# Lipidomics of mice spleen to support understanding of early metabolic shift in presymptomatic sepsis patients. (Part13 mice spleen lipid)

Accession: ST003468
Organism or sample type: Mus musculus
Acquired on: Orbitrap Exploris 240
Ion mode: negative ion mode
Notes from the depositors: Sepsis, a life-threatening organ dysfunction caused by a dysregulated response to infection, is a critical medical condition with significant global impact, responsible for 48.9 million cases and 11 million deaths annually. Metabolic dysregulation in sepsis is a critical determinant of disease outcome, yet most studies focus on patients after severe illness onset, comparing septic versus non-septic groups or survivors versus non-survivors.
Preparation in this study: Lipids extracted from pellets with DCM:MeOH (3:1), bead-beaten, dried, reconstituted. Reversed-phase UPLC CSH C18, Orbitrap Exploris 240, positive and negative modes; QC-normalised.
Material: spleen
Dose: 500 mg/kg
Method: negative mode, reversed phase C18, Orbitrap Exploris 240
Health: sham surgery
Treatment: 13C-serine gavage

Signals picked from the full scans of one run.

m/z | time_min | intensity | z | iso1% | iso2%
1072.094 | 10.17 | 5.8e5 | 1 | 96 | -
1037.118 | 10.17 | 5.6e5 | 1 | 94 | 60
1001.171 | 10.17 | 4.0e5 | 1 | 101 | -
1012.209 | 10.17 | 2.5e5 | - | - | -
1091.061 | 10.17 | 2.3e5 | - | - | -
1137.065 | 10.17 | 2.3e5 | - | - | -
882.553 | 10.17 | 2.1e5 | - | - | -
888.550 | 10.17 | 2.0e5 | 1 | 51 | -
1090.060 | 10.17 | 1.9e5 | - | - | -
1077.092 | 10.17 | 1.8e5 | 1 | 46 | -
1096.524 | 10.17 | 1.7e5 | 1 | 56 | -
1110.126 | 10.17 | 1.6e5 | 1 | 77 | -
1007.165 | 10.18 | 1.1e6 | 1 | 84 | 76
898.578 | 10.18 | 1.1e6 | 1 | 50 | 16
1003.170 | 10.18 | 5.0e5 | 1 | 71 | 50
1138.064 | 10.18 | 3.8e5 | 1 | 68 | 55
1090.507 | 10.18 | 1.8e5 | 1 | 53 | -
1080.191 | 10.19 | 4.9e5 | 1 | 100 | -
229.874 | 10.19 | 2.3e5 | - | - | -
921.150 | 10.19 | 2.1e5 | 1 | 89 | 82
1128.035 | 10.19 | 1.7e5 | - | - | -
1092.059 | 10.20 | 3.5e5 | 1 | 79 | -
1136.065 | 10.20 | 2.4e5 | - | - | -
504.135 | 10.20 | 1.6e5 | - | - | -
856.606 | 10.24 | 9.0e5 | 1 | 50 | 16
955.121 | 10.24 | 4.1e5 | - | - | -
341.049 | 10.24 | 2.8e5 | - | - | -
953.121 | 10.28 | 5.1e5 | 1 | 95 | -
1088.160 | 10.28 | 2.7e5 | 1 | 105 | 98
956.121 | 10.28 | 2.4e5 | 1 | 57 | 27
1063.136 | 10.28 | 2.3e5 | 1 | 79 | 55
1201.028 | 10.28 | 2.0e5 | 1 | 71 | -
1061.138 | 10.28 | 1.9e5 | 1 | 105 | -
1139.153 | 10.29 | 4.2e5 | 1 | 86 | 97
1187.135 | 10.29 | 2.7e5 | 1 | 86 | 96
1198.029 | 10.31 | 5.2e5 | 1 | 80 | 69
1208.058 | 10.32 | 3.4e5 | 1 | 78 | 54
1196.031 | 10.32 | 3.2e5 | 1 | 95 | -
1206.061 | 10.32 | 2.8e5 | 1 | 96 | -
917.185 | 10.35 | 9.4e5 | 1 | 85 | 58
918.051 | 10.37 | 2.5e5 | 1 | 67 | 61
916.053 | 10.37 | 2.1e5 | 1 | 61 | -
926.080 | 10.38 | 1.5e6 | 1 | 63 | 82
1006.123 | 10.38 | 1.5e6 | 1 | 77 | 79
922.078 | 10.38 | 1.3e6 | 1 | 80 | 106
998.082 | 10.38 | 1.2e6 | 1 | 55 | 41
988.045 | 10.38 | 1.2e6 | 1 | 64 | 55
996.082 | 10.38 | 1.1e6 | 1 | 80 | -
986.047 | 10.38 | 9.6e5 | 1 | 76 | -
249.978 | 10.38 | 8.0e5 | - | - | -
946.137 | 10.38 | 7.7e5 | 1 | 82 | 71
235.926 | 10.38 | 6.5e5 | - | - | -
903.152 | 10.38 | 5.9e5 | 1 | 88 | 66
977.159 | 10.38 | 4.1e5 | 1 | 90 | 74
1113.142 | 10.38 | 2.3e5 | - | - | -
774.544 | 10.38 | 1.9e5 | - | - | -
736.528 | 10.40 | 9.5e5 | 1 | 49 | 13
970.203 | 10.40 | 2.8e5 | 1 | 74 | 55
288.936 | 10.40 | 2.4e5 | - | - | -
1129.111 | 10.40 | 2.2e5 | - | - | -
878.134 | 10.40 | 1.8e5 | - | - | -
310.931 | 10.40 | 1.7e5 | - | - | -
1085.127 | 10.41 | 1.1e6 | 1 | 101 | -
943.184 | 10.41 | 2.7e5 | 1 | 70 | 103
891.193 | 10.42 | 2.6e5 | - | - | -
1069.217 | 10.42 | 2.3e5 | - | - | -
995.078 | 10.42 | 1.7e5 | - | - | -
1087.126 | 10.43 | 1.3e6 | 1 | 67 | 35
1146.198 | 10.43 | 3.0e5 | - | - | -
912.203 | 10.43 | 2.3e5 | - | - | -
1014.199 | 10.43 | 2.0e5 | - | - | -
1112.105 | 10.43 | 1.7e5 | - | - | -
1119.137 | 10.44 | 1.2e6 | 1 | 52 | 29
462.116 | 10.44 | 3.3e5 | - | - | -
889.196 | 10.44 | 2.9e5 | - | - | -
1012.200 | 10.44 | 2.7e5 | - | - | -
1100.213 | 10.45 | 1.1e6 | 1 | 45 | 20
727.107 | 10.45 | 8.4e5 | 1 | 67 | 53
1166.122 | 10.45 | 6.8e5 | - | - | -
762.566 | 10.45 | 6.7e5 | 1 | 45 | -
1071.144 | 10.45 | 3.7e5 | - | - | -
903.516 | 10.45 | 3.5e5 | - | - | -
984.205 | 10.45 | 3.4e5 | - | - | -
890.196 | 10.45 | 2.6e5 | - | - | -
1090.127 | 10.45 | 2.2e5 | - | - | -
1100.459 | 10.45 | 2.2e5 | - | - | -
750.543 | 10.45 | 2.2e5 | - | - | -
804.106 | 10.45 | 1.8e5 | - | - | -
463.114 | 10.45 | 1.8e5 | - | - | -
1133.126 | 10.45 | 1.7e5 | - | - | -
968.190 | 10.46 | 5.6e5 | - | - | -
1176.151 | 10.46 | 4.5e5 | 1 | 64 | 42
897.152 | 10.46 | 1.9e5 | - | - | -
948.507 | 10.46 | 1.9e5 | - | - | -
508.122 | 10.46 | 1.7e5 | - | - | -
965.195 | 10.47 | 1.0e6 | 1 | 88 | -
461.116 | 10.47 | 6.4e5 | - | - | -
789.144 | 10.47 | 5.8e5 | 1 | 60 | 46
789.612 | 10.47 | 2.7e5 | 1 | 44 | -
507.121 | 10.47 | 2.7e5 | - | - | -
